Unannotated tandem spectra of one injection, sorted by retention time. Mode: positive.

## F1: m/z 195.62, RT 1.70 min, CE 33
181.90 5 | 178.00 9 | 176.93 8 |
163.97 100 | 163.25 28

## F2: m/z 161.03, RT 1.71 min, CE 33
160.97 13 | 144.02 89 | 143.01 13 |
141.99 5 | 132.92 6 | 131.89 9 |
129.90 5 | 128.94 7 | 107.02 26 |
105.94 6 | 88.01 100 | 87.38 17

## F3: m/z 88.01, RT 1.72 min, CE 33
87.91 100 | 70.94 1

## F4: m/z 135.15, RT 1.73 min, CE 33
135.06 17 | 88.99 100

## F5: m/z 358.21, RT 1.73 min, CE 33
340.73 16 | 304.92 7 | 294.86 100 |
276.98 5 | 259.06 20 | 208.96 35 |
162.89 10 | 145.04 4

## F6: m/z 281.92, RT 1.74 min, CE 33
246.85 41 | 229.04 100 | 211.00 6 |
163.10 10 | 84.90 8

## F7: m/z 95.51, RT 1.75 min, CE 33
96.00 71 | 94.93 100

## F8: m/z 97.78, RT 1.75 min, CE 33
97.90 100 | 68.90 3 | 54.87 2

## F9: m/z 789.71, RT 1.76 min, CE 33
771.55 10 | 758.80 9 | 747.64 12 |
746.64 27 | 733.67 30 | 732.55 90 |
707.60 39 | 706.59 100 | 628.64 10 |
627.59 32 | 447.61 4 | 391.46 6 |
285.25 13

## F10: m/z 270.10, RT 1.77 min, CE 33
253.00 100

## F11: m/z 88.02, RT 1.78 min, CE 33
87.97 100 | 70.95 1

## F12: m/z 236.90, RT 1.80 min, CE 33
220.14 100 | 219.00 29 | 218.07 29 |
200.15 5 | 190.02 9 | 177.16 4 |
163.10 13 | 158.97 11 | 105.97 37

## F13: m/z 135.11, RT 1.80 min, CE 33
135.19 29 | 88.97 100

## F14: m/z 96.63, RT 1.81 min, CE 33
96.90 100 | 68.97 1

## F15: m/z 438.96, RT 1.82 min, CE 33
219.97 100 | 173.97 11

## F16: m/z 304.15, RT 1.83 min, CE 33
286.73 100 | 285.70 6 | 258.06 5 |
220.16 4 | 198.97 16

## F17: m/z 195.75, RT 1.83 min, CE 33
181.84 4 | 178.12 5 | 177.16 6 |
163.84 100 | 162.97 18

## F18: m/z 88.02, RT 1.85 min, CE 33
87.98 100 | 87.04 10

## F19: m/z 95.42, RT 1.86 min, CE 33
94.96 100

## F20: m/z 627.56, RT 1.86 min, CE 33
609.56 6 | 596.55 6 | 585.47 8 |
584.51 21 | 571.58 23 | 570.55 81 |
545.52 22 | 544.39 77 | 465.45 9 |
391.34 9 | 285.28 11 | 220.17 11 |
219.04 100 | 211.21 11 | 193.18 6 |
188.08 7

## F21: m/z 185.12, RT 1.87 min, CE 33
167.95 4 | 166.91 12 | 133.87 100

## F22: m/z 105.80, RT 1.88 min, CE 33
106.01 100 | 88.93 13 | 87.94 9 |
86.87 3 | 77.88 1 | 76.91 1 |
76.03 1 | 73.95 1 | 72.95 8

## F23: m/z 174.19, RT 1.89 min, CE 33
157.13 6 | 156.05 5 | 127.99 100 |
127.15 81 | 126.25 16

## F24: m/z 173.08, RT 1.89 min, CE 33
156.02 5 | 155.04 5 | 128.14 8 |
127.04 100 | 126.02 73 | 125.04 14

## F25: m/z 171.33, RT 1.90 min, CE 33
155.05 4 | 153.92 4 | 126.01 100 |
125.06 56 | 124.01 8

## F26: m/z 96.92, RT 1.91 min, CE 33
96.96 100 | 54.89 2

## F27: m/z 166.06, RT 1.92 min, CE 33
149.10 5 | 119.86 100

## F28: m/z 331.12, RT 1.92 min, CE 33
165.94 100 | 119.99 7

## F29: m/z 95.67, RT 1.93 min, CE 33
95.82 67 | 94.86 100

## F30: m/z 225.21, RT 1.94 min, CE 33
208.03 7 | 207.03 6 | 180.09 11 |
179.03 100 | 177.95 11

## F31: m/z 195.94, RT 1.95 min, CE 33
181.68 5 | 177.95 4 | 177.00 4 |
163.83 100

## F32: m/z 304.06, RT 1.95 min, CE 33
286.81 100 | 199.07 19 | 142.05 13

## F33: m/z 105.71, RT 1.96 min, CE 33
106.05 100 | 88.79 7 | 87.86 12 |
86.80 11 | 76.88 3 | 72.90 11 |
59.93 3

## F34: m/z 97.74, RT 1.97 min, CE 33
97.80 100 | 69.90 1 | 68.92 3 |
54.87 3 | 52.93 1

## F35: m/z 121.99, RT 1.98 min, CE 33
121.99 29 | 104.94 100

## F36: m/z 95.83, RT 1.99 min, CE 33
95.87 33 | 94.86 100

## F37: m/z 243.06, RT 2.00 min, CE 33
121.97 100 | 104.96 4

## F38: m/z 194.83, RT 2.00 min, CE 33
176.99 25 | 176.17 10 | 162.97 29 |
161.93 40 | 147.88 5 | 134.93 9 |
133.00 4 | 121.96 100 | 101.85 6 |
90.99 8

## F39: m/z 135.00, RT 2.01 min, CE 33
135.06 34 | 88.94 100

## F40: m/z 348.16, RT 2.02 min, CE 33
330.79 33 | 329.18 6 | 313.11 6 |
180.16 8 | 169.00 100

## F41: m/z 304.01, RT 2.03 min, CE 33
286.81 100 | 199.15 20 | 121.88 5

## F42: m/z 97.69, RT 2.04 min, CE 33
97.94 100 | 68.83 4 | 54.98 2

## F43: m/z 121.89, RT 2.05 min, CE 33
121.96 23 | 104.98 100

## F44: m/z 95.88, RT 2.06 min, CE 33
95.90 80 | 94.92 100

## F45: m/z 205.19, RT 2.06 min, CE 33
188.06 6 | 187.04 100 | 186.04 35 |
174.03 13 | 170.00 26 | 169.10 7 |
148.87 9 | 148.00 35 | 132.09 6

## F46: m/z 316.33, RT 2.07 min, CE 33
260.14 5 | 217.16 10 | 216.09 100 |
176.13 13

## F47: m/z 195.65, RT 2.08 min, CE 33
181.83 4 | 178.12 10 | 177.10 6 |
163.83 100 | 162.91 17

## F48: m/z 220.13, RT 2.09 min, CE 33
202.07 100 | 184.15 24 | 89.93 36

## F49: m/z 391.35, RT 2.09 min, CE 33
373.42 4 | 279.00 10 | 220.15 13 |
219.15 100 | 187.97 9 | 170.15 4 |
166.89 10 | 162.98 5 | 162.02 18 |
148.90 38

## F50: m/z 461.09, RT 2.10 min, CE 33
242.09 100

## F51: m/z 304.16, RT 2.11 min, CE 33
286.85 100 | 199.11 17

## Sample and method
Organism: Nicotiana tabacum
This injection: strain: White Burley; method: LC-MS positive ion mode, Thermo LTQ; material: leaf
Study: M-CMV infected Nicotiana tabacum
Accession: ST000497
